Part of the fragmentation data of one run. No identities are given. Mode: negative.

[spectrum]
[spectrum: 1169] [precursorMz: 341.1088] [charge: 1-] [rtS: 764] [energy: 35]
MZ & Relative intensity (%) \\
160.8574 & 11 \\
186.9271 & 20 \\
251.2764 & 38 \\
267.0299 & 34 \\
279.1556 & 29 \\
281.1240 & 15 \\
283.2629 & 100 \\
297.9615 & 15 \\
303.1436 & 13 \\
312.9196 & 16 \\
322.9139 & 13 \\

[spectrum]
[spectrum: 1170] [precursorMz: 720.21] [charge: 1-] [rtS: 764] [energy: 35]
MZ & Relative intensity (%) \\
213.9993 & 35 \\
300.1725 & 9 \\
344.9799 & 8 \\
376.0125 & 16 \\
376.9675 & 80 \\
418.3983 & 15 \\
437.9320 & 7 \\
517.5188 & 8 \\
554.1087 & 24 \\
584.4960 & 17 \\
598.9658 & 40 \\
618.4388 & 23 \\
635.8140 & 15 \\
636.6876 & 15 \\
659.3190 & 55 \\
660.1931 & 37 \\
673.5191 & 100 \\
702.1658 & 71 \\

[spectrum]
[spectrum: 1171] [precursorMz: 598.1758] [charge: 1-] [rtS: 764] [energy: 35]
MZ & Relative intensity (%) \\
254.8630 & 51 \\
256.0871 & 100 \\
300.1426 & 33 \\
323.0081 & 11 \\
359.0400 & 54 \\
418.3847 & 7 \\
423.1491 & 14 \\
430.1107 & 21 \\
435.9684 & 43 \\
462.3766 & 8 \\
463.1050 & 9 \\
483.4240 & 17 \\
492.0549 & 16 \\
517.2615 & 15 \\
551.2280 & 13 \\
552.1169 & 61 \\
561.8887 & 50 \\
580.5467 & 21 \\

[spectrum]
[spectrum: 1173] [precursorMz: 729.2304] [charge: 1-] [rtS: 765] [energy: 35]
MZ & Relative intensity (%) \\
302.2216 & 11 \\
326.1588 & 12 \\
350.8636 & 13 \\
442.7262 & 4 \\
502.8926 & 11 \\
520.7896 & 7 \\
596.1918 & 10 \\
622.0430 & 4 \\
630.2542 & 6 \\
631.4647 & 100 \\
656.2370 & 24 \\
668.1725 & 15 \\
669.0652 & 16 \\
682.1356 & 9 \\
692.4305 & 13 \\
693.3077 & 11 \\
708.3456 & 14 \\
710.3969 & 16 \\

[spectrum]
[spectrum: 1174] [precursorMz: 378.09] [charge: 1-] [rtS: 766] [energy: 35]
MZ & Relative intensity (%) \\
112.9018 & 2 \\
143.0702 & 6 \\
160.9515 & 100 \\
162.0492 & 16 \\
179.0034 & 38 \\
179.9921 & 8 \\
263.8460 & 2 \\
280.7185 & 3 \\
322.9697 & 2 \\
340.9969 & 12 \\
341.8584 & 2 \\

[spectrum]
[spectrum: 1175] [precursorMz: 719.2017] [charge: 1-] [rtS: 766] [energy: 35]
MZ & Relative intensity (%) \\
246.1624 & 24 \\
377.1356 & 57 \\
378.0281 & 45 \\
403.0424 & 44 \\
411.1141 & 17 \\
514.9772 & 19 \\
516.2067 & 21 \\
570.3999 & 45 \\
574.3825 & 16 \\
588.3215 & 25 \\
591.6091 & 13 \\
623.8964 & 49 \\
659.0953 & 14 \\
659.9407 & 23 \\
673.4958 & 35 \\
674.1084 & 25 \\
675.3909 & 100 \\
683.6429 & 15 \\

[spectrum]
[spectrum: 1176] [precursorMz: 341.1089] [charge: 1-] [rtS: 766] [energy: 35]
MZ & Relative intensity (%) \\
179.0394 & 32 \\
184.8157 & 49 \\
193.0201 & 16 \\
224.1672 & 25 \\
262.9639 & 17 \\
279.2949 & 50 \\
294.7551 & 18 \\
303.2496 & 100 \\
311.0429 & 28 \\
321.0408 & 40 \\

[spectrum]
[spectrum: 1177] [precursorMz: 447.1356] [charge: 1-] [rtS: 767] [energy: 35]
MZ & Relative intensity (%) \\
161.0297 & 53 \\
168.8494 & 8 \\
179.0000 & 21 \\
212.0220 & 5 \\
217.1718 & 7 \\
220.9200 & 12 \\
281.9843 & 22 \\
300.2868 & 13 \\
317.2257 & 11 \\
323.2069 & 6 \\
341.0218 & 8 \\
346.1037 & 10 \\
400.9421 & 100 \\
408.4735 & 6 \\
411.0713 & 27 \\
416.3931 & 5 \\
419.2821 & 9 \\
428.3801 & 7 \\

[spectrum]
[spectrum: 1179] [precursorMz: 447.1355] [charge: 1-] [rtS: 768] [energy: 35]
MZ & Relative intensity (%) \\
139.1544 & 20 \\
161.1512 & 17 \\
178.8416 & 17 \\
230.1058 & 39 \\
282.2170 & 17 \\
300.2564 & 16 \\
317.3673 & 100 \\
318.0896 & 34 \\
341.1928 & 41 \\
345.1785 & 12 \\
349.3027 & 47 \\
365.4372 & 15 \\
375.2368 & 21 \\
400.7001 & 62 \\
411.1470 & 28 \\
416.4695 & 16 \\
428.2265 & 51 \\
429.2166 & 98 \\

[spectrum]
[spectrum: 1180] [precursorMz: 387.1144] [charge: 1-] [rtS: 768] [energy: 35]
MZ & Relative intensity (%) \\
160.9512 & 27 \\
161.9993 & 32 \\
178.9337 & 5 \\
180.0000 & 2 \\
262.9842 & 3 \\
264.1425 & 1 \\
290.1555 & 100 \\
302.1981 & 2 \\
312.2807 & 1 \\
325.0957 & 2 \\
340.9470 & 8 \\
342.0483 & 59 \\

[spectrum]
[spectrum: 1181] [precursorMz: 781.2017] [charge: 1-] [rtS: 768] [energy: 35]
MZ & Relative intensity (%) \\
388.1885 & 3 \\
423.2169 & 6 \\
462.3791 & 3 \\
463.2088 & 10 \\
534.2607 & 4 \\
552.3423 & 6 \\
555.2263 & 3 \\
591.2808 & 15 \\
609.4181 & 64 \\
636.1379 & 8 \\
653.4183 & 100 \\
679.4120 & 4 \\
708.0392 & 6 \\
720.3351 & 38 \\
721.8489 & 5 \\
738.3765 & 56 \\
763.5661 & 16 \\
764.4925 & 17 \\

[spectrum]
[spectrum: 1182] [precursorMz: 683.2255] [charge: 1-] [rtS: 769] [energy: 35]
MZ & Relative intensity (%) \\
262.8648 & 15 \\
322.1385 & 20 \\
340.3078 & 17 \\
341.1530 & 100 \\
442.0980 & 10 \\
449.0763 & 13 \\
474.2543 & 18 \\
502.7393 & 54 \\
519.4650 & 13 \\
521.1588 & 9 \\
547.2023 & 15 \\
585.3250 & 17 \\
591.2209 & 11 \\
594.5814 & 10 \\
604.7795 & 21 \\
623.0915 & 34 \\
639.5876 & 11 \\
647.5643 & 9 \\

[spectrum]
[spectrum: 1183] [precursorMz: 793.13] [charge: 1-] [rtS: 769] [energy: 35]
MZ & Relative intensity (%) \\
450.9155 & 48 \\
474.5018 & 78 \\
592.2809 & 100 \\
695.0941 & 37 \\
747.0054 & 85 \\
775.2749 & 44 \\

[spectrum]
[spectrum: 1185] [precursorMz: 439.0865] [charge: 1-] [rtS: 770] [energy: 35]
MZ & Relative intensity (%) \\
160.9218 & 97 \\
179.1345 & 21 \\
199.0974 & 7 \\
277.1407 & 30 \\
340.8495 & 4 \\
348.2303 & 5 \\
378.9638 & 100 \\
421.2743 & 85 \\

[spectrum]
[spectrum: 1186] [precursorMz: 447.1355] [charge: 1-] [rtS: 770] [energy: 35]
MZ & Relative intensity (%) \\
160.9565 & 16 \\
179.0617 & 4 \\
183.0784 & 4 \\
212.1859 & 10 \\
229.7336 & 3 \\
233.0914 & 4 \\
281.2267 & 5 \\
298.9774 & 6 \\
300.1268 & 10 \\
305.1497 & 5 \\
317.2521 & 100 \\
318.1419 & 15 \\
349.3201 & 5 \\
365.3533 & 7 \\
401.2087 & 12 \\
417.3830 & 6 \\
419.3248 & 5 \\
429.3462 & 15 \\

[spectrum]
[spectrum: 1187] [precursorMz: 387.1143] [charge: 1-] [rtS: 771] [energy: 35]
MZ & Relative intensity (%) \\
160.9754 & 9 \\
162.0229 & 15 \\
290.1583 & 100 \\
308.2559 & 1 \\
340.9303 & 8 \\
341.9803 & 31 \\
369.2144 & 1 \\
370.0808 & 4 \\

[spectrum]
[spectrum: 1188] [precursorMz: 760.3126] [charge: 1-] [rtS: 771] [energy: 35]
MZ & Relative intensity (%) \\
383.3384 & 1 \\
512.3587 & 4 \\
530.3220 & 3 \\
551.3995 & 2 \\
569.3615 & 24 \\
587.3445 & 16 \\
595.2230 & 3 \\
613.3690 & 20 \\
614.4067 & 2 \\
631.4109 & 55 \\
698.4642 & 11 \\
716.3437 & 21 \\
724.3226 & 2 \\
742.3627 & 100 \\

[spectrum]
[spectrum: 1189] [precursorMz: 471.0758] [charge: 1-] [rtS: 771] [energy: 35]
MZ & Relative intensity (%) \\
144.8887 & 4 \\
161.1034 & 5 \\
188.9909 & 32 \\
226.9293 & 4 \\
244.7653 & 9 \\
275.1429 & 4 \\
290.9182 & 4 \\
305.2182 & 5 \\
312.0328 & 4 \\
312.8087 & 7 \\
365.0184 & 43 \\
382.2588 & 3 \\
403.4124 & 3 \\
411.3246 & 17 \\
425.0405 & 100 \\
432.9741 & 4 \\
435.1971 & 3 \\
453.3368 & 5 \\

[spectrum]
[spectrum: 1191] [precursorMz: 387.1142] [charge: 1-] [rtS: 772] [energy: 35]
MZ & Relative intensity (%) \\
161.0249 & 69 \\
179.0263 & 12 \\
262.7102 & 2 \\
280.8992 & 4 \\
341.0076 & 100 \\
368.2717 & 1 \\
369.3768 & 1 \\

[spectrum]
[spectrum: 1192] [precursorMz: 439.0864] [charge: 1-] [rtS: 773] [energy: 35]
MZ & Relative intensity (%) \\
131.1152 & 3 \\
160.9489 & 100 \\
178.8427 & 29 \\
259.1832 & 11 \\
262.7719 & 15 \\
277.2945 & 3 \\
293.3407 & 7 \\
323.0128 & 3 \\
333.2655 & 6 \\
341.1794 & 10 \\
379.1504 & 53 \\
393.4175 & 6 \\
394.9807 & 5 \\
403.3337 & 11 \\
421.2754 & 84 \\

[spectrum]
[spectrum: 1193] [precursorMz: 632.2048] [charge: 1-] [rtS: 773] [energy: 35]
MZ & Relative intensity (%) \\
272.1986 & 1 \\
290.1721 & 100 \\
383.4197 & 1 \\
401.3608 & 1 \\
440.2208 & 5 \\
458.3144 & 9 \\
459.2817 & 1 \\
468.4102 & 1 \\
470.2806 & 4 \\
502.2373 & 14 \\
503.2501 & 4 \\
572.2007 & 10 \\
585.7005 & 1 \\
587.4789 & 7 \\
588.4250 & 3 \\
609.9756 & 1 \\
613.2459 & 4 \\
614.3839 & 9 \\

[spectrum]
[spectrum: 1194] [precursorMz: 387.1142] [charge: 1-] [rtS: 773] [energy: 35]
MZ & Relative intensity (%) \\
143.9542 & 2 \\
161.0354 & 31 \\
162.0594 & 20 \\
178.9717 & 5 \\
179.9726 & 12 \\
263.8887 & 2 \\
290.1624 & 100 \\
308.1530 & 1 \\
340.8343 & 12 \\
341.9544 & 62 \\

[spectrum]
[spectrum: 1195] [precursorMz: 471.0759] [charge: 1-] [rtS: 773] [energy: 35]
MZ & Relative intensity (%) \\
189.0052 & 28 \\
244.8591 & 14 \\
290.7854 & 1 \\
305.1177 & 13 \\
341.1536 & 2 \\
364.2837 & 11 \\
365.0624 & 24 \\
373.0825 & 3 \\
374.9929 & 4 \\
387.0570 & 20 \\
411.2849 & 13 \\
424.4392 & 13 \\
425.0901 & 100 \\
433.0532 & 4 \\
435.2411 & 2 \\
441.2973 & 2 \\
451.0385 & 2 \\
453.1715 & 3 \\

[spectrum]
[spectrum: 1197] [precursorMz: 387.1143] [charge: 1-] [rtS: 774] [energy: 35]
MZ & Relative intensity (%) \\
143.0064 & 2 \\
161.0581 & 72 \\
178.9794 & 10 \\
262.8099 & 2 \\
280.8865 & 4 \\
323.0697 & 2 \\
340.9521 & 100 \\

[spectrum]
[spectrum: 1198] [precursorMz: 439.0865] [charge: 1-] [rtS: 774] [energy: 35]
MZ & Relative intensity (%) \\
161.1137 & 92 \\
178.9984 & 75 \\
259.2119 & 21 \\
262.9016 & 15 \\
277.1699 & 21 \\
281.1154 & 3 \\
301.2642 & 4 \\
303.1514 & 4 \\
311.1349 & 19 \\
341.0469 & 48 \\
343.3079 & 3 \\
347.1561 & 10 \\
379.0570 & 86 \\
392.9392 & 14 \\
395.2350 & 14 \\
421.1603 & 100 \\

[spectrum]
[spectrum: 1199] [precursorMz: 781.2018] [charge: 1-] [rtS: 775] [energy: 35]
MZ & Relative intensity (%) \\
365.1352 & 6 \\
420.7942 & 26 \\
438.2607 & 14 \\
438.9865 & 20 \\
505.0111 & 34 \\
625.2583 & 11 \\
681.4304 & 4 \\
707.3188 & 100 \\
721.2672 & 33 \\
736.4560 & 12 \\
762.0766 & 28 \\
763.5047 & 28 \\

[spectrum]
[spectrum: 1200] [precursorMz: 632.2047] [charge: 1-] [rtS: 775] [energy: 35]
MZ & Relative intensity (%) \\
272.2864 & 2 \\
290.1629 & 100 \\
408.1525 & 2 \\
440.3231 & 2 \\
458.3478 & 2 \\
459.2758 & 1 \\
470.2930 & 2 \\
502.3632 & 4 \\
503.3792 & 2 \\
572.2458 & 9 \\
587.2231 & 3 \\
588.4230 & 2 \\
613.5325 & 1 \\
614.4092 & 1 \\

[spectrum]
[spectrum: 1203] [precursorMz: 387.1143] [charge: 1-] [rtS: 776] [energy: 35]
MZ & Relative intensity (%) \\
142.8888 & 1 \\
161.0221 & 65 \\
179.0480 & 9 \\
262.7773 & 2 \\
280.7183 & 3 \\
323.2478 & 1 \\
340.9395 & 100 \\

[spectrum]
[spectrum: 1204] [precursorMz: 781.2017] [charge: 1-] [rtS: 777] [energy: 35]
MZ & Relative intensity (%) \\
403.8712 & 12 \\
424.1694 & 6 \\
425.3309 & 14 \\
439.0062 & 24 \\
498.7283 & 5 \\
623.7006 & 6 \\
650.5231 & 16 \\
651.2326 & 12 \\
707.3165 & 100 \\
720.2756 & 39 \\
745.0369 & 4 \\
750.2252 & 13 \\
761.9765 & 17 \\

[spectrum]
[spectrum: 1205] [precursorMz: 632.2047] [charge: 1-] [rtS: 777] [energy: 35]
MZ & Relative intensity (%) \\
290.1749 & 100 \\
458.4746 & 2 \\
459.2409 & 1 \\
470.2428 & 4 \\
502.3642 & 4 \\
503.3211 & 1 \\
572.2578 & 6 \\
586.0172 & 1 \\
587.3187 & 2 \\
613.7397 & 3 \\
614.4136 & 1 \\

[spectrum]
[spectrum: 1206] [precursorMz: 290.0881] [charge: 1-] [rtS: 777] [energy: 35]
MZ & Relative intensity (%) \\
86.9254 & 100 \\
110.9590 & 4 \\
120.9228 & 4 \\
137.9387 & 23 \\
140.1261 & 4 \\
140.9371 & 4 \\
141.9627 & 21 \\
150.0627 & 18 \\
166.0874 & 3 \\
168.0266 & 9 \\
170.0900 & 14 \\
180.0172 & 16 \\
193.9409 & 14 \\
200.0648 & 5 \\
209.9562 & 5 \\
211.9407 & 16 \\
218.0437 & 7 \\
272.1854 & 64 \\

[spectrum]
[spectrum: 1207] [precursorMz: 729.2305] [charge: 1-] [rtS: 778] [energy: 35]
MZ & Relative intensity (%) \\
266.9438 & 7 \\
387.2527 & 4 \\
387.9656 & 5 \\
508.8742 & 6 \\
550.0781 & 6 \\
557.1960 & 5 \\
586.3620 & 13 \\
609.7226 & 21 \\
618.6579 & 6 \\
632.2570 & 100 \\
632.9193 & 20 \\
670.0649 & 11 \\
681.6232 & 4 \\
683.3919 & 11 \\
684.1296 & 35 \\
685.4128 & 8 \\
691.9884 & 62 \\
694.0206 & 19 \\

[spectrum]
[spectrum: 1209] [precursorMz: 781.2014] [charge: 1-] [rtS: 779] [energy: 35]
MZ & Relative intensity (%) \\
405.2225 & 12 \\
418.1284 & 13 \\
428.4706 & 11 \\
553.1024 & 13 \\
565.2305 & 7 \\
624.8445 & 10 \\
634.6518 & 5 \\
650.4320 & 10 \\
652.0708 & 8 \\
707.2529 & 100 \\
720.9014 & 9 \\
762.6229 & 10 \\

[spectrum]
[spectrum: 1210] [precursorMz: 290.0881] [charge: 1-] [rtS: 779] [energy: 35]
MZ & Relative intensity (%) \\
86.9254 & 100 \\
96.0249 & 3 \\
124.0135 & 4 \\
125.9613 & 3 \\
138.0176 & 29 \\
141.9488 & 20 \\
149.9841 & 19 \\
166.1225 & 5 \\
167.8750 & 15 \\
169.9512 & 20 \\
180.0333 & 10 \\
192.0793 & 4 \\
193.9986 & 23 \\
200.0652 & 6 \\
211.9888 & 14 \\
218.1450 & 4 \\
231.1131 & 3 \\
272.0182 & 61 \\

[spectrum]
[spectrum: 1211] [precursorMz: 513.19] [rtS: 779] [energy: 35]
MZ & Relative intensity (%) \\
161.0214 & 18 \\
170.9586 & 100 \\
178.9958 & 9 \\
280.9199 & 1 \\
341.1256 & 5 \\
377.1745 & 9 \\
466.8760 & 2 \\
477.0302 & 3 \\
489.5370 & 2 \\
495.2059 & 2 \\

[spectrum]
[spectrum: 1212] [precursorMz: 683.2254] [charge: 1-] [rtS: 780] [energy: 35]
MZ & Relative intensity (%) \\
299.0464 & 13 \\
339.9944 & 15 \\
340.9642 & 100 \\
503.0409 & 10 \\
577.3949 & 10 \\
585.2242 & 12 \\
587.3821 & 10 \\
595.1949 & 10 \\
605.0955 & 15 \\
613.6939 & 11 \\
622.0684 & 22 \\
622.8947 & 31 \\
630.5445 & 12 \\
636.7127 & 26 \\
639.3887 & 12 \\
647.1157 & 17 \\
650.9387 & 12 \\
673.4768 & 28 \\

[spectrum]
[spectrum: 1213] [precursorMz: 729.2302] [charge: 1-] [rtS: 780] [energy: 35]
MZ & Relative intensity (%) \\
388.1035 & 18 \\
477.2687 & 9 \\
497.4197 & 10 \\
527.1461 & 6 \\
549.3161 & 20 \\
550.2936 & 13 \\
609.4875 & 25 \\
610.5847 & 8 \\
616.3743 & 11 \\
631.0943 & 16 \\
632.3559 & 100 \\
633.2030 & 6 \\
683.5529 & 15 \\
692.1768 & 18 \\
694.1131 & 13 \\
700.0502 & 17 \\
712.0887 & 16 \\
713.0298 & 29 \\

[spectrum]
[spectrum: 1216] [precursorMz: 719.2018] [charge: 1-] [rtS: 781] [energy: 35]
MZ & Relative intensity (%) \\
214.1924 & 7 \\
300.0721 & 20 \\
375.1431 & 10 \\
376.1085 & 36 \\
377.2870 & 100 \\
443.1781 & 11 \\
512.4752 & 6 \\
571.7188 & 13 \\
575.0864 & 14 \\
632.1834 & 8 \\
640.3554 & 6 \\
658.2584 & 10 \\
671.8622 & 50 \\
672.9507 & 17 \\
674.4886 & 62 \\
675.4043 & 15 \\
682.1601 & 15 \\
700.9749 & 17 \\

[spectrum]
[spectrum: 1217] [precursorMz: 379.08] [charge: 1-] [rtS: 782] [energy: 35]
MZ & Relative intensity (%) \\
112.9504 & 2 \\
118.9671 & 2 \\
142.9031 & 8 \\
161.0219 & 100 \\
161.9593 & 18 \\
163.0287 & 2 \\
178.9317 & 49 \\
179.9124 & 9 \\
261.7540 & 2 \\
262.8792 & 11 \\
263.8838 & 3 \\
280.9797 & 3 \\
318.2242 & 3 \\
322.9736 & 4 \\
324.0483 & 2 \\
341.0611 & 6 \\
341.9646 & 3 \\
342.9077 & 2 \\

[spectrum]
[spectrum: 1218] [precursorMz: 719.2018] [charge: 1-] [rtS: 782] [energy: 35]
MZ & Relative intensity (%) \\
242.2696 & 8 \\
318.8707 & 6 \\
378.0912 & 61 \\
379.0961 & 100 \\
445.1998 & 13 \\
463.2039 & 10 \\
468.0458 & 6 \\
529.2538 & 9 \\
593.2219 & 17 \\
600.1971 & 6 \\
600.8633 & 12 \\
612.4702 & 9 \\
628.8981 & 7 \\
630.4960 & 38 \\
637.7450 & 17 \\
674.0095 & 12 \\
675.1401 & 10 \\
702.6636 & 17 \\

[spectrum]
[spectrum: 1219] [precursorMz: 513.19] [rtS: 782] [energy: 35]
MZ & Relative intensity (%) \\
160.9851 & 23 \\
171.0421 & 100 \\
179.0189 & 11 \\
262.9003 & 1 \\
323.0157 & 2 \\
340.9377 & 7 \\
377.1801 & 21 \\
392.9893 & 1 \\
406.6723 & 1 \\
439.3674 & 1 \\
448.8301 & 2 \\
466.9396 & 4 \\
476.9813 & 2 \\

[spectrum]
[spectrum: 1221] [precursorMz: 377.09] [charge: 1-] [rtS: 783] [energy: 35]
MZ & Relative intensity (%) \\
112.9255 & 2 \\
142.9709 & 7 \\
161.0302 & 100 \\
178.9019 & 35 \\
262.2334 & 1 \\
262.8990 & 6 \\
280.9232 & 2 \\
322.8063 & 3 \\
341.0553 & 8 \\
359.3062 & 1 \\

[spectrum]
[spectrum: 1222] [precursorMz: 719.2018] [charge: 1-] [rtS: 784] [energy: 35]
MZ & Relative intensity (%) \\
376.0308 & 78 \\
377.2562 & 100 \\
431.7855 & 11 \\
461.0831 & 15 \\
545.9546 & 14 \\
547.0871 & 9 \\
553.0114 & 8 \\
582.2628 & 19 \\
612.9433 & 13 \\
617.5457 & 8 \\
634.5602 & 26 \\
655.6356 & 16 \\
658.4455 & 25 \\
671.6777 & 11 \\
672.4981 & 45 \\
675.4395 & 13 \\
700.3705 & 21 \\
701.1007 & 18 \\

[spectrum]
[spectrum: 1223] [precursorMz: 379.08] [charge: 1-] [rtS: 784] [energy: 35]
MZ & Relative intensity (%) \\
113.0011 & 3 \\
118.8760 & 2 \\
142.9986 & 6 \\
160.9925 & 100 \\
161.9853 & 16 \\
163.0579 & 2 \\
178.9256 & 44 \\
180.0888 & 7 \\
262.7495 & 7 \\
263.8936 & 4 \\
280.7544 & 1 \\
281.8404 & 1 \\
318.1724 & 7 \\
322.8604 & 2 \\
324.0558 & 1 \\
340.9289 & 4 \\
342.1408 & 4 \\
361.1042 & 2 \\

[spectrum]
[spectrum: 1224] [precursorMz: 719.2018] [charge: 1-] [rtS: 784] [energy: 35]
MZ & Relative intensity (%) \\
259.1082 & 29 \\
312.1960 & 16 \\
377.1123 & 42 \\
378.2188 & 95 \\
379.2305 & 54 \\
438.4729 & 18 \\
462.8748 & 100 \\
541.2662 & 42 \\
549.0526 & 15 \\
558.1649 & 14 \\
561.5009 & 12 \\
562.2518 & 27 \\
601.3506 & 20 \\
622.9061 & 17 \\
634.0214 & 26 \\
661.0249 & 20 \\
674.5532 & 25 \\
677.5022 & 43 \\

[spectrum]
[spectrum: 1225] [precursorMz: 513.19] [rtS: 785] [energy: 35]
MZ & Relative intensity (%) \\
161.0490 & 14 \\
171.0038 & 100 \\
179.0423 & 10 \\
262.7147 & 1 \\
341.1028 & 5 \\
377.2185 & 20 \\
439.2143 & 1 \\
466.9873 & 6 \\
477.0468 & 3 \\
495.1099 & 1 \\

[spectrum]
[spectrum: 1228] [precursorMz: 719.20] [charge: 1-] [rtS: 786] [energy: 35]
MZ & Relative intensity (%) \\
241.0385 & 12 \\
300.2811 & 7 \\
301.1947 & 11 \\
353.2855 & 13 \\
376.0778 & 50 \\
377.0745 & 100 \\
393.6536 & 10 \\
432.1201 & 16 \\
439.1208 & 21 \\
500.8898 & 7 \\
537.4278 & 13 \\
598.6492 & 7 \\
658.6901 & 11 \\
672.4985 & 40 \\
673.1734 & 35 \\
674.5367 & 12 \\
680.9898 & 7 \\
700.6112 & 7 \\

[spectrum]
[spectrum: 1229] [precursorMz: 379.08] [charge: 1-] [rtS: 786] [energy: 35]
MZ & Relative intensity (%) \\
112.9991 & 2 \\
142.9686 & 6 \\
144.0899 & 1 \\
161.0101 & 100 \\
161.9529 & 18 \\
163.0681 & 5 \\
178.9405 & 48 \\
180.0097 & 9 \\
180.9953 & 1 \\
220.8660 & 1 \\
280.8372 & 2 \\
282.3187 & 1 \\
318.1340 & 5 \\
319.3225 & 1 \\
323.1567 & 2 \\
323.9480 & 2 \\
341.0328 & 6 \\
341.9708 & 6 \\

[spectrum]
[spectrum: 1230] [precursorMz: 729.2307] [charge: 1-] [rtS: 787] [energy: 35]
MZ & Relative intensity (%) \\
227.1478 & 38 \\
385.2234 & 55 \\
386.3065 & 88 \\
387.1929 & 45 \\
431.4342 & 29 \\
440.2051 & 14 \\
498.3223 & 16 \\
567.0269 & 38 \\
614.6398 & 14 \\
623.3389 & 24 \\
631.7756 & 30 \\
636.8138 & 22 \\
654.2762 & 14 \\
661.3256 & 18 \\
668.1393 & 74 \\
683.0085 & 100 \\
696.7574 & 56 \\
709.3655 & 41 \\

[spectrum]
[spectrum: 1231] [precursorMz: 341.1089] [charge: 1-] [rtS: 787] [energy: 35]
MZ & Relative intensity (%) \\
161.0176 & 31 \\
178.8147 & 24 \\
200.1391 & 8 \\
210.8166 & 11 \\
217.1656 & 17 \\
220.9069 & 35 \\
233.1142 & 8 \\
243.1513 & 19 \\
243.9503 & 18 \\
251.2785 & 8 \\
256.8965 & 6 \\
282.0839 & 23 \\
292.9077 & 7 \\
295.0356 & 40 \\
299.1886 & 38 \\
304.6714 & 12 \\
322.9272 & 37 \\
324.1624 & 100 \\

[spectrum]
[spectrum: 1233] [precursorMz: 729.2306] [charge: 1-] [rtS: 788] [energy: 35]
MZ & Relative intensity (%) \\
386.1843 & 62 \\
387.2321 & 39 \\
437.0945 & 32 \\
446.0883 & 28 \\
485.2379 & 13 \\
506.3240 & 30 \\
568.7685 & 16 \\
600.7043 & 13 \\
609.1360 & 69 \\
617.1066 & 15 \\
622.8110 & 26 \\
630.5547 & 13 \\
638.9213 & 20 \\
639.5504 & 20 \\
682.4022 & 33 \\
683.1656 & 31 \\
692.9568 & 100 \\
711.0138 & 85 \\

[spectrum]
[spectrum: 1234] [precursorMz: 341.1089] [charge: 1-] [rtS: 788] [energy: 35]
MZ & Relative intensity (%) \\
100.9428 & 10 \\
121.1623 & 8 \\
130.9435 & 11 \\
132.8292 & 12 \\
161.0069 & 100 \\
179.1129 & 29 \\
190.9243 & 8 \\
200.0177 & 12 \\
236.0351 & 14 \\
237.2102 & 34 \\
244.0561 & 8 \\
267.0389 & 13 \\
281.0222 & 8 \\
282.1661 & 14 \\
294.2228 & 8 \\
298.1418 & 8 \\
323.2312 & 48 \\
332.2764 & 13 \\

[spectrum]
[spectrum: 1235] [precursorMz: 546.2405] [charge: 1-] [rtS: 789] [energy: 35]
MZ & Relative intensity (%) \\
161.0486 & 12 \\
178.9909 & 5 \\
337.7776 & 3 \\
340.9987 & 40 \\
379.3949 & 2 \\
380.0956 & 13 \\
387.1276 & 100 \\
409.9553 & 1 \\
422.0824 & 11 \\
425.3152 & 2 \\
439.9168 & 17 \\
451.9768 & 1 \\
481.8974 & 1 \\
486.0302 & 2 \\
500.0030 & 42 \\

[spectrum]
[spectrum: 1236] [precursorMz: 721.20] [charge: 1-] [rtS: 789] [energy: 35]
MZ & Relative intensity (%) \\
377.2007 & 30 \\
378.7704 & 100 \\
393.7487 & 13 \\
440.9597 & 10 \\
462.8083 & 10 \\
464.7868 & 23 \\
499.8372 & 14 \\
512.5887 & 28 \\
537.9882 & 8 \\
554.9184 & 25 \\
560.9412 & 11 \\
562.0250 & 33 \\
612.5286 & 10 \\
632.6476 & 13 \\
660.8406 & 37 \\
677.4815 & 17 \\
682.8118 & 13 \\
685.3249 & 26 \\

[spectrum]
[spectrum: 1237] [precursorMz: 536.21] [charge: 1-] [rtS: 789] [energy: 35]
MZ & Relative intensity (%) \\
161.0948 & 1 \\
194.1162 & 2 \\
377.1447 & 100 \\

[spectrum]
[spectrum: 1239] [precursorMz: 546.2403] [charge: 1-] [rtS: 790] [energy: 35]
MZ & Relative intensity (%) \\
160.9248 & 10 \\
178.9597 & 4 \\
280.9962 & 1 \\
337.9921 & 1 \\
341.0670 & 30 \\
379.9976 & 14 \\
387.0898 & 100 \\
422.0129 & 9 \\
425.1601 & 1 \\
440.0660 & 12 \\
485.5566 & 1 \\
500.0778 & 34 \\

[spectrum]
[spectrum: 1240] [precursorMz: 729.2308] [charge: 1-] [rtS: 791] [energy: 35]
MZ & Relative intensity (%) \\
385.7910 & 20 \\
446.0448 & 24 \\
507.9627 & 38 \\
518.7596 & 22 \\
539.0662 & 25 \\
548.5814 & 21 \\
567.1284 & 36 \\
574.8774 & 18 \\
608.2313 & 21 \\
611.1519 & 22 \\
631.3549 & 76 \\
637.5749 & 55 \\
639.4567 & 21 \\
664.9017 & 24 \\
668.0617 & 26 \\
683.1695 & 100 \\
692.9029 & 37 \\
696.8226 & 24 \\

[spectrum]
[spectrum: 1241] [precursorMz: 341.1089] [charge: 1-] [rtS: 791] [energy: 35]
MZ & Relative intensity (%) \\
112.9440 & 14 \\
143.0598 & 10 \\
160.9123 & 83 \\
200.0420 & 75 \\
243.2205 & 100 \\
244.1530 & 30 \\
253.9926 & 17 \\
257.2219 & 10 \\
266.9559 & 50 \\
268.9155 & 69 \\
296.2083 & 21 \\
297.1768 & 40 \\
298.8937 & 14 \\
305.1933 & 25 \\
311.0922 & 88 \\
314.0240 & 15 \\
323.1567 & 17 \\
323.9728 & 22 \\

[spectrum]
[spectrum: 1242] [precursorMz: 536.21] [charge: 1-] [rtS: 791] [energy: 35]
MZ & Relative intensity (%) \\
161.0153 & 1 \\
194.1261 & 1 \\
377.1494 & 100 \\
486.2496 & 1 \\
490.0549 & 2 \\

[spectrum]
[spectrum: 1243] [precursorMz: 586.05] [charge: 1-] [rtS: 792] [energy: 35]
MZ & Relative intensity (%) \\
199.9894 & 17 \\
258.1195 & 3 \\
262.0305 & 3 \\
285.9677 & 3 \\
288.1141 & 5 \\
290.0585 & 2 \\
304.0516 & 55 \\
318.0874 & 2 \\
334.0505 & 4 \\
378.1631 & 16 \\
396.1891 & 31 \\
423.9486 & 3 \\
436.2044 & 9 \\
466.1626 & 11 \\
482.1198 & 28 \\
496.1924 & 8 \\
526.0850 & 100 \\
568.1743 & 16 \\

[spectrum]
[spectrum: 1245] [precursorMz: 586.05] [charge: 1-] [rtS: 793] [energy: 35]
MZ & Relative intensity (%) \\
200.0193 & 15 \\
258.0397 & 3 \\
262.0575 & 2 \\
286.0709 & 2 \\
288.0785 & 5 \\
290.0875 & 2 \\
303.9727 & 56 \\
334.0185 & 4 \\
378.1412 & 16 \\
396.1398 & 34 \\
424.1461 & 2 \\
436.1102 & 8 \\
466.1025 & 13 \\
482.1793 & 18 \\
496.1696 & 8 \\
526.0552 & 100 \\
550.1884 & 2 \\
568.0898 & 16 \\

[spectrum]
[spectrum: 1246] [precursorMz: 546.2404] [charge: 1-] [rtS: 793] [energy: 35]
MZ & Relative intensity (%) \\
160.9373 & 10 \\
179.1051 & 4 \\
319.8345 & 1 \\
337.8869 & 3 \\
340.9965 & 32 \\
355.1201 & 1 \\
380.1152 & 8 \\
387.0244 & 100 \\
422.0626 & 11 \\
439.4032 & 4 \\
440.0434 & 15 \\
481.9370 & 1 \\
485.9995 & 2 \\
500.0042 & 32 \\

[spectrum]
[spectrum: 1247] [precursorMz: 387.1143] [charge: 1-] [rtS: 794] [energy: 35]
MZ & Relative intensity (%) \\
161.0005 & 51 \\
162.1053 & 28 \\
179.0438 & 13 \\
179.9991 & 10 \\
241.7802 & 5 \\
258.0332 & 3 \\
263.8804 & 2 \\
268.0096 & 24 \\
290.0788 & 28 \\
297.8185 & 5 \\
306.0226 & 3 \\
312.0480 & 4 \\
327.9619 & 5 \\
339.7241 & 3 \\
341.3167 & 31 \\
342.1704 & 100 \\
344.0118 & 16 \\
354.3715 & 2 \\

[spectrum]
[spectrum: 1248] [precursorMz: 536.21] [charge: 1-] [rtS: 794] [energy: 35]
MZ & Relative intensity (%) \\
194.0536 & 2 \\
377.2319 & 100 \\
438.0448 & 3 \\
447.9150 & 1 \\
490.0201 & 3 \\

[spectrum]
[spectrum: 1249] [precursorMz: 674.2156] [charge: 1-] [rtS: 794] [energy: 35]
MZ & Relative intensity (%) \\
272.1764 & 10 \\
290.1932 & 1 \\
332.1672 & 20 \\
379.2557 & 2 \\
392.1717 & 1 \\
452.2839 & 5 \\
502.6962 & 4 \\
512.2219 & 34 \\
554.3372 & 7 \\
596.1909 & 19 \\
614.2665 & 100 \\
627.7465 & 2 \\
637.8755 & 1 \\
644.4262 & 3 \\

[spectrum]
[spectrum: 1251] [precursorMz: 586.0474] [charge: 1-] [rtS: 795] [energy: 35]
MZ & Relative intensity (%) \\
199.8704 & 18 \\
257.9613 & 3 \\
286.0331 & 2 \\
288.1054 & 4 \\
304.0164 & 57 \\
334.0385 & 3 \\
348.1640 & 2 \\
375.9883 & 2 \\
378.0668 & 14 \\
396.1058 & 34 \\
423.9673 & 3 \\
436.2120 & 7 \\
466.1354 & 9 \\
482.1852 & 17 \\
496.0582 & 6 \\
526.0610 & 100 \\
550.1354 & 4 \\
567.9973 & 14 \\

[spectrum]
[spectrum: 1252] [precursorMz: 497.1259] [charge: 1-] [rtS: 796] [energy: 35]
MZ & Relative intensity (%) \\
154.9478 & 100 \\
349.3021 & 2 \\
356.0696 & 2 \\
391.3667 & 1 \\
393.0671 & 4 \\
404.7240 & 1 \\
406.1841 & 1 \\
407.2986 & 2 \\
409.1772 & 1 \\
422.9539 & 1 \\
429.9279 & 1 \\
435.0529 & 5 \\
437.0514 & 5 \\
449.1824 & 2 \\
453.0804 & 2 \\
460.1373 & 4 \\
460.9725 & 2 \\
478.9466 & 2 \\

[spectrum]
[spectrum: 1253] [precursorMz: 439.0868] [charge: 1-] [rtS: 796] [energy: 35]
MZ & Relative intensity (%) \\
143.1259 & 7 \\
160.9573 & 19 \\
278.0370 & 4 \\
280.1435 & 7 \\
307.0731 & 5 \\
332.6713 & 5 \\
335.0575 & 11 \\
349.0197 & 21 \\
349.9207 & 49 \\
350.9962 & 83 \\
352.9846 & 5 \\
379.0173 & 9 \\
393.1336 & 9 \\
393.8995 & 6 \\
394.9306 & 36 \\
403.0741 & 6 \\
420.0545 & 21 \\
420.8922 & 100 \\

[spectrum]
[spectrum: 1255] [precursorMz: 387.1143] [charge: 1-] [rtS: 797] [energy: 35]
MZ & Relative intensity (%) \\
128.0279 & 5 \\
161.0933 & 53 \\
162.0549 & 24 \\
191.9649 & 6 \\
256.0399 & 8 \\
258.3203 & 10 \\
268.0128 & 37 \\
282.0469 & 4 \\
290.0923 & 18 \\
298.1535 & 21 \\
300.0497 & 7 \\
318.0953 & 5 \\
329.8661 & 4 \\
342.0015 & 100 \\
343.2560 & 10 \\
344.0739 & 28 \\
344.9780 & 6 \\
369.9910 & 5 \\

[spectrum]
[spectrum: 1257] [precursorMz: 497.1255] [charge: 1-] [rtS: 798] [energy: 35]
MZ & Relative intensity (%) \\
154.9967 & 100 \\
340.1469 & 2 \\
349.1452 & 1 \\
393.0842 & 2 \\
436.1686 & 1 \\
479.0158 & 2 \\

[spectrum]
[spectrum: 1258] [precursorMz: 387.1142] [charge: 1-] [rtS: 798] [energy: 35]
MZ & Relative intensity (%) \\
160.9791 & 68 \\
179.0005 & 10 \\
191.0546 & 17 \\
191.8532 & 2 \\
193.1658 & 5 \\
223.2656 & 4 \\
258.3109 & 10 \\
262.7836 & 8 \\
280.6949 & 4 \\
307.0455 & 2 \\
340.9930 & 100 \\
343.0062 & 65 \\
344.1163 & 2 \\
347.1204 & 2 \\
349.0450 & 3 \\
352.3141 & 2 \\
360.0608 & 2 \\
369.0402 & 2 \\

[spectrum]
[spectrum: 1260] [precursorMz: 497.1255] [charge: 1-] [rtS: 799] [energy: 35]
MZ & Relative intensity (%) \\
154.9862 & 43 \\
155.9976 & 20 \\
297.9436 & 4 \\
335.3459 & 5 \\
341.9030 & 41 \\
347.8555 & 4 \\
351.1931 & 3 \\
361.8676 & 4 \\
364.1295 & 5 \\
366.2776 & 10 \\
394.9481 & 4 \\
400.0206 & 100 \\
409.9292 & 12 \\
430.1031 & 6 \\
439.0662 & 4 \\
453.9460 & 30 \\
455.0012 & 16 \\
479.6573 & 8 \\

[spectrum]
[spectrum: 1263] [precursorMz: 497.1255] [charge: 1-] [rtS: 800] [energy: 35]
MZ & Relative intensity (%) \\
154.8976 & 100 \\
393.0461 & 3 \\
408.0545 & 2 \\
435.0147 & 2 \\
453.0769 & 2 \\

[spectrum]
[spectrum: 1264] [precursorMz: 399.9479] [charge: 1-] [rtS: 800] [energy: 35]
MZ & Relative intensity (%) \\
210.0339 & 1 \\
253.8943 & 3 \\
266.0102 & 1 \\
267.9599 & 20 \\
296.0658 & 2 \\
310.0342 & 2 \\
311.9988 & 100 \\
355.9590 & 36 \\
382.0874 & 2 \\

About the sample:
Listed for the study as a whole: food metagenome, blank sample
Acquired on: LTQ-FT (Thermo Fisher Scientific)
This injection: organism: food metagenome; food: Yogurt
Data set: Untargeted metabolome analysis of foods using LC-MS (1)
